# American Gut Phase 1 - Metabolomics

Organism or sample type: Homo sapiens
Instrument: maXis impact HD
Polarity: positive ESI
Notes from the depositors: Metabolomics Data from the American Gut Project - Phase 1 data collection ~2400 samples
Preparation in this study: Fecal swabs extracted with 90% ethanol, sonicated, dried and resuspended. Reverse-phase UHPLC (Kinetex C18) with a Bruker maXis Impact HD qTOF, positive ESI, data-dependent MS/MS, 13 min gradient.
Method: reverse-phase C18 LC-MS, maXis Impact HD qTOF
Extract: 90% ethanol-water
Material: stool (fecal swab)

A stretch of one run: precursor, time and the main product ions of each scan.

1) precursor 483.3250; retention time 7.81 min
strong (>30%): 481.351
medium (5-30%): 483.327

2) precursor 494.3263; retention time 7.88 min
strong (>30%): 311.296 297.278 227.198 199.169 171.137 133.085
medium (5-30%): 425.286 354.241 312.294 298.278 235.204 232.209 228.201 227.162 221.139 109.093 98.983 97.105

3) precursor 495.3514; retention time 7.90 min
strong (>30%): 311.295 133.086
medium (5-30%): 312.299 267.273 227.195 221.141 177.113 89.061
weak (<5%): 313.299 265.165 222.145 199.172 175.100 171.137 155.099 124.080 95.085 87.047

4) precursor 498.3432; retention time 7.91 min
strong (>30%): 498.350 495.827 495.318 312.299 311.295 89.060
medium (5-30%): 496.326 267.271 221.137 177.111 155.097 133.085 90.063
weak (<5%): 313.303 164.104 124.081 111.079 102.064

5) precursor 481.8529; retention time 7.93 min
strong (>30%): 311.296
medium (5-30%): 480.304 479.351 463.402 415.223 377.214 351.202 312.299 299.217 267.264 227.203 221.143 218.955 210.120 177.116 133.087 95.087 89.060

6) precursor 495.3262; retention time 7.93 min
strong (>30%): 495.325 311.295
medium (5-30%): 312.298 267.270 221.138 177.113 133.085 89.061
weak (<5%): 265.161 171.139 87.045

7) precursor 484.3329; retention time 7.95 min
strong (>30%): 311.296
medium (5-30%): 312.299 133.086 115.109 89.061 85.102
weak (<5%): 481.357 313.300 309.280 267.269 254.147 249.260 173.155 166.084 123.118 109.101 97.102 86.103

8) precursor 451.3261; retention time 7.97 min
strong (>30%): 311.294 133.089
medium (5-30%): 448.276 415.263 335.288 313.297 312.293 271.161 267.275 255.235 242.125 227.199 205.090 183.174 177.106 125.132 102.068 89.061

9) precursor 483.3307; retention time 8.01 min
strong (>30%): 483.332
medium (5-30%): 480.305 464.396 463.471 439.538 432.256 429.244 387.291 333.203 329.244 311.297 258.054 219.209 166.093 135.107 117.090 88.077
weak (<5%): 116.114

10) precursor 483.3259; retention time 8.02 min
strong (>30%): 483.328
medium (5-30%): 481.351 463.397 456.375 424.302 375.202 312.306 311.295 249.227 212.133 189.113 177.110 173.156 115.109 115.096 87.044
weak (<5%): 111.114 89.058

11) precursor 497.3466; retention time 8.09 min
strong (>30%): 497.346
medium (5-30%): 495.575 494.569
weak (<5%): 495.338 495.314 494.527 493.570 461.363 457.359 453.346 450.060 312.302 311.299 127.099 125.137 109.102 101.093 81.070

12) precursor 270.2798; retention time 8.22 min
strong (>30%): 270.281
weak (<5%): 264.907 252.269 232.918 231.139 140.150 97.105 96.083 85.102 85.064 84.079 83.086

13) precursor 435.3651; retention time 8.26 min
strong (>30%): 311.293 98.984
medium (5-30%): 433.297 417.357 312.298 98.917
weak (<5%): 390.744 315.823 313.303 310.358 267.170 217.208 214.010 196.973 194.182 100.984 83.088 81.073

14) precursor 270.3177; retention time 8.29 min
strong (>30%): 270.315
medium (5-30%): 225.078 180.077 93.067 84.084

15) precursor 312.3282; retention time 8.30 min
strong (>30%): 312.329
medium (5-30%): 310.303
weak (<5%): 310.223 293.297 275.202 271.270 270.274 202.178 167.142 148.019 110.104

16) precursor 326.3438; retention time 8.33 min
strong (>30%): 326.345
medium (5-30%): 324.333 310.314 309.301 307.328 286.144 285.295 271.241 268.302 189.126 145.097 83.085
weak (<5%): 212.163 178.134

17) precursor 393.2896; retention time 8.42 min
strong (>30%): 391.364 391.279 267.268 203.175 199.164 168.035 167.034 161.138 149.022 145.092 140.069 133.072 131.089 111.118 111.078 109.100 99.083 83.087

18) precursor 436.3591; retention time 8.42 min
strong (>30%): 98.984
medium (5-30%): 434.304 422.358 416.355 393.303 351.152 327.220 311.271 310.311 296.226 242.130 206.927 197.980 181.154 155.002 141.165 116.995 85.094

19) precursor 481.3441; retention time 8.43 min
strong (>30%): 481.351
medium (5-30%): 478.497 465.390 461.383 424.376 317.188 313.265 293.209 283.174 233.158 222.109 87.043

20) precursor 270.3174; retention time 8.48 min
strong (>30%): 270.316
medium (5-30%): 245.722 230.144 147.117 85.103

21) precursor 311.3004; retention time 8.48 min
strong (>30%): 309.290 309.176 282.186 197.042 171.120 93.072

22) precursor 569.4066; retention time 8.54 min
strong (>30%): 569.402
medium (5-30%): 214.157 185.134 175.131 173.153 117.094 115.111
weak (<5%): 567.438 566.574 566.425 372.247 371.237 339.323 291.214 234.182 231.197 174.147 81.030

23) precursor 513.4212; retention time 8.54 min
strong (>30%): 513.414 511.361
weak (<5%): 142.027

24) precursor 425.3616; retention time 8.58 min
strong (>30%): 425.358
medium (5-30%): 409.284 203.128 99.123 90.064 87.045
weak (<5%): 423.356 363.339 311.303 254.131 242.278 224.118 199.070 123.117 81.063

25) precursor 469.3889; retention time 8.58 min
strong (>30%): 469.387 467.336
medium (5-30%): 467.549 466.534 411.360 310.921 286.825 218.186 121.104 97.090 87.082
weak (<5%): 346.250 249.062 239.147 239.117 177.167 167.182 155.020

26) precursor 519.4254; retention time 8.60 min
strong (>30%): 517.331 312.290 311.295
medium (5-30%): 516.876 516.355 461.355 457.386 401.328 342.241 312.320 283.252 253.757 215.143 198.883 186.106 171.137 148.999 135.090

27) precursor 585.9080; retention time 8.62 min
strong (>30%): 227.200
medium (5-30%): 585.907 359.248 345.359 309.275 264.175 229.213 228.206 215.135 199.131 172.119 137.133 117.088 87.046
weak (<5%): 584.373 256.231 118.102 118.087

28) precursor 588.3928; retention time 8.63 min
strong (>30%): 227.201
medium (5-30%): 586.409 585.931 585.897 585.436 552.824 465.394 405.362 311.304 228.211 183.169 179.181 133.083 117.090 115.108 115.073 99.079 87.043

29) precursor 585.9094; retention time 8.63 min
strong (>30%): 227.201
medium (5-30%): 585.906 583.413 526.413 405.368 345.349 283.267 233.170 228.205 199.165 199.129 175.133 133.090 115.110 115.078 86.107
weak (<5%): 117.086 81.072

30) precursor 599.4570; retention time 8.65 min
strong (>30%): 599.450
medium (5-30%): 596.423 227.201
weak (<5%): 597.425 417.348 306.278 301.219 291.217 231.201 231.117 214.150 185.139 175.133 133.087 117.090 115.112 87.044 81.031

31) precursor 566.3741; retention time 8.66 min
strong (>30%): 566.371 227.202
medium (5-30%): 564.408 563.352 310.306 283.263 282.274 264.256 255.229 228.202 199.139 133.089 119.092 89.058 87.046
weak (<5%): 311.300 199.169 86.061

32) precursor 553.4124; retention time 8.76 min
strong (>30%): 553.405
medium (5-30%): 551.629 339.330 311.296 87.043
weak (<5%): 551.520 551.394 550.874 550.514 550.449 458.304 433.415 393.331 358.419 312.293 298.089 227.197 117.087

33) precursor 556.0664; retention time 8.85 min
strong (>30%): 554.412 553.409
medium (5-30%): 553.360
weak (<5%): 507.502 291.217 233.171 175.135 171.132 140.815 118.099 117.088 115.075 97.101

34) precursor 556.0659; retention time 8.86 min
strong (>30%): 554.419 553.406
medium (5-30%): 233.174 204.156 175.134 124.086 117.090
weak (<5%): 425.316 382.357 327.237 227.208 195.152 186.122 185.115 137.104 118.098 109.102 101.063

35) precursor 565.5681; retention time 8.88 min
strong (>30%): 565.572 310.311 283.279 282.282
medium (5-30%): 563.342 562.342 327.338 311.313 300.329 299.298 264.158 245.232 227.201 214.115 175.131 173.115 167.072 117.087

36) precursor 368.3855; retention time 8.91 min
strong (>30%): 368.388
medium (5-30%): 366.395 144.139 109.101 89.056 88.044
weak (<5%): 366.347 249.257 151.138

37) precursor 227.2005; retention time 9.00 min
strong (>30%): 227.202
medium (5-30%): 184.192
weak (<5%): 167.151 87.042 85.100 83.085

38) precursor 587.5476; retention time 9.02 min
strong (>30%): 587.553
medium (5-30%): 586.046 585.430 532.239 532.133 487.319 470.407 351.274 349.347 332.233 291.219 259.128 255.238 233.178 229.930 194.811 101.061 81.028

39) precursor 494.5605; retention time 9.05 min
strong (>30%): 435.358 98.984
medium (5-30%): 492.554 492.466 478.459 462.429 453.365 436.349 327.076 285.180 270.321 263.179 179.134 117.046 116.996 85.103 83.086 80.972

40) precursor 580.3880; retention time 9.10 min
strong (>30%): 580.389 255.232 227.203
medium (5-30%): 578.519 561.478 429.284 389.245 282.280 263.195 233.183 228.206 227.167 183.212 175.133 157.106 152.078 133.093 117.091

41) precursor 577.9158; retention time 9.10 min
strong (>30%): 575.413 255.234 215.147 175.130 117.092
medium (5-30%): 576.406 575.386 503.320 310.307 282.281 245.173 244.163 233.186 227.202 186.122 118.096 89.058 87.040

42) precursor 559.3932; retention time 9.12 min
strong (>30%): 227.209 124.087 87.042
medium (5-30%): 557.462 557.378 556.542 515.316 503.336 419.392 337.203 321.300 256.231 255.231 244.170 190.902 189.128 183.179 88.049

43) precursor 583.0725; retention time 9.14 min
strong (>30%): 580.893 580.391
medium (5-30%): 581.501 581.394 580.257 478.369 408.254 375.285 323.313 302.212 282.280 244.166 233.172 229.136 186.126 157.118 99.081 81.030

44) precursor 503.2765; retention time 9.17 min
strong (>30%): 503.283
medium (5-30%): 501.336 483.497 463.014 458.283 457.279 309.268 286.035 203.185 140.042 137.985 95.086
weak (<5%): 501.302 500.448 482.019 460.983

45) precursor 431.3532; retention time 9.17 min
strong (>30%): 431.355 429.373 98.985
medium (5-30%): 429.279 267.169 207.097 179.106 179.069 168.073 167.069 165.093 151.077 116.994 80.974
weak (<5%): 413.343 203.144 165.056 85.097

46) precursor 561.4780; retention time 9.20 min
strong (>30%): 310.311 282.278 227.201
medium (5-30%): 561.480 559.379 558.383 327.337 309.326 299.311 283.290 281.294 228.205 124.087
weak (<5%): 515.323 311.299 309.165 199.168 117.090

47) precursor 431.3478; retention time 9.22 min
strong (>30%): 98.984
medium (5-30%): 429.370 429.279 207.103 167.070 165.091 151.076 116.996 85.102
weak (<5%): 403.360 235.130 234.127 205.124 203.102 193.087 189.093 163.111 121.101

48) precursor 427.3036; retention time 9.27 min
strong (>30%): 427.303 165.091
medium (5-30%): 344.154 311.301 261.176 219.145 206.127 205.120 193.119 192.108 191.107 189.137 138.099 121.066 111.113 88.049 87.042 83.086

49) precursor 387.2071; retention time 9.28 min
strong (>30%): 387.202
medium (5-30%): 385.341 385.300 385.261 371.228 370.184 341.193 339.355 328.044 283.154 241.064 155.002

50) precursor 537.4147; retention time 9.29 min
strong (>30%): 537.416 282.280
medium (5-30%): 535.556 299.310
weak (<5%): 534.564 521.580 435.372 349.253 312.265 311.297 308.120 283.270 282.238 281.292 227.027 198.908 142.029 87.045

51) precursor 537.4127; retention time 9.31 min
strong (>30%): 537.416
medium (5-30%): 311.285 299.303 282.281
weak (<5%): 522.500 520.484 511.561 407.026 371.222 355.075 282.250 281.293 255.223 229.213 203.128 185.937 175.137 87.045

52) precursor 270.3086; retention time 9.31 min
strong (>30%): 254.067 186.098 179.867 172.093 119.858 85.101

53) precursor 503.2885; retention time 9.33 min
strong (>30%): 501.462 501.367 501.340 500.495 483.482 465.354 458.285 457.271 443.418 419.345 399.223 325.310 285.056 251.237 169.123 145.073 135.107 133.059

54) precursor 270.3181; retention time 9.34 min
strong (>30%): 270.316
medium (5-30%): 169.192
weak (<5%): 187.149 135.117 87.041

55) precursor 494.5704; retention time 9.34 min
strong (>30%): 494.563 98.984
medium (5-30%): 453.328 435.342 342.768 242.288 117.094
weak (<5%): 492.512 459.362 457.346 389.203 285.226 268.269 264.268 203.129 193.173 187.054 80.973

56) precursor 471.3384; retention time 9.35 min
strong (>30%): 469.382 469.345 468.348 459.296 453.340 365.308 353.222 352.265 202.823 171.139 150.141 98.985

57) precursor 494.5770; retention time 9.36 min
strong (>30%): 478.486 475.391 435.360 267.171 236.167 225.237 214.256 187.038 141.127 98.983
medium (5-30%): 467.354 453.357 295.184 283.159 264.262 238.256 170.187 99.082

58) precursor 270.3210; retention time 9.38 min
strong (>30%): 270.318
medium (5-30%): 229.043 107.062
weak (<5%): 156.010

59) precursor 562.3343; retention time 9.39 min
strong (>30%): 560.396 559.378 310.310 282.280
medium (5-30%): 560.517 559.865 559.475 327.341 311.310 309.328 299.308 283.292 283.263 281.792 281.296 223.207 135.081 99.079

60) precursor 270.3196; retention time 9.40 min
strong (>30%): 270.316
medium (5-30%): 268.156 85.103
weak (<5%): 167.142

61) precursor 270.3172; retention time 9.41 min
strong (>30%): 270.318
weak (<5%): 268.704 235.212

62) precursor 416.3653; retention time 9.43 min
strong (>30%): 416.365 151.076
medium (5-30%): 414.299 191.111 177.089 152.081
weak (<5%): 401.334 388.340 205.120 175.078 165.089 151.105 150.065 129.964 123.081 119.084 97.099 76.044

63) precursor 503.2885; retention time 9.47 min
strong (>30%): 501.397 501.349 501.302 500.506 500.397 498.960 457.280 456.344 432.360 399.241 388.854 383.131 343.171 309.285 285.790 281.323 281.231

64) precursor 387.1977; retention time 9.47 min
strong (>30%): 387.199 385.346
medium (5-30%): 385.250 371.239 370.280 342.094 341.194 339.350 319.224 293.067 255.235 167.141 157.092 149.133 109.102 109.054 97.065
weak (<5%): 175.148

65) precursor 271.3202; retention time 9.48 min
strong (>30%): 271.318
medium (5-30%): 265.834 254.245 252.283 252.233 235.095 169.032 123.084 85.108

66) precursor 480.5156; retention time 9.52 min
strong (>30%): 480.517
medium (5-30%): 436.365 116.998 98.984
weak (<5%): 477.381 427.422 421.232 406.249 400.970 298.175 284.300 283.164 257.261 256.275 255.233 127.059 100.990 87.035

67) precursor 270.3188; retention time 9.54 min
strong (>30%): 159.080 128.027 85.102 81.070

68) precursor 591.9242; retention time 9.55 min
strong (>30%): 589.355 588.902 588.538 419.398 310.315 283.267 255.233 210.119 136.078
medium (5-30%): 588.373 374.079 356.174 355.427 327.315 311.689 283.216 282.281 89.062

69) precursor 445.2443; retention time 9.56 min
strong (>30%): 445.239 443.331
medium (5-30%): 443.291 400.242 399.233 381.967 359.029 353.231 341.197 307.294 189.132 177.089 151.079 145.120
weak (<5%): 429.348 259.059 187.137 118.911

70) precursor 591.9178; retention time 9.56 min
strong (>30%): 590.361 589.475 589.400 589.357 588.544 327.349 310.308
medium (5-30%): 589.547 365.110 356.081 309.322 299.091 247.198 228.194 199.098 123.077 109.106 95.085

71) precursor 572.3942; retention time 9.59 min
strong (>30%): 572.395 570.549
medium (5-30%): 570.466 570.411 569.384 569.312 555.410 554.533 552.540 534.534 530.996 529.006 393.305 227.212 140.069 117.089 115.078 97.098

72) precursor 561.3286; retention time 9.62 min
strong (>30%): 561.329 559.376
medium (5-30%): 559.529 517.328 516.999 515.313 431.809 310.316 282.278 281.303 255.230 194.116 194.090 147.911 125.082 124.085 121.104 118.090

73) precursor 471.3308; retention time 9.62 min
strong (>30%): 471.329
medium (5-30%): 469.318 468.418 468.382 468.350 468.299 443.256 367.036 270.203 251.049 214.165 190.977 177.113 171.011 125.095 109.103 98.983 89.060

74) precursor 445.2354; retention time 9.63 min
strong (>30%): 443.332 443.302 399.252
medium (5-30%): 443.248 404.364 402.053 401.244 369.244 326.028 301.891 292.234 249.193 205.108 195.170 166.093 141.050 139.073 135.082
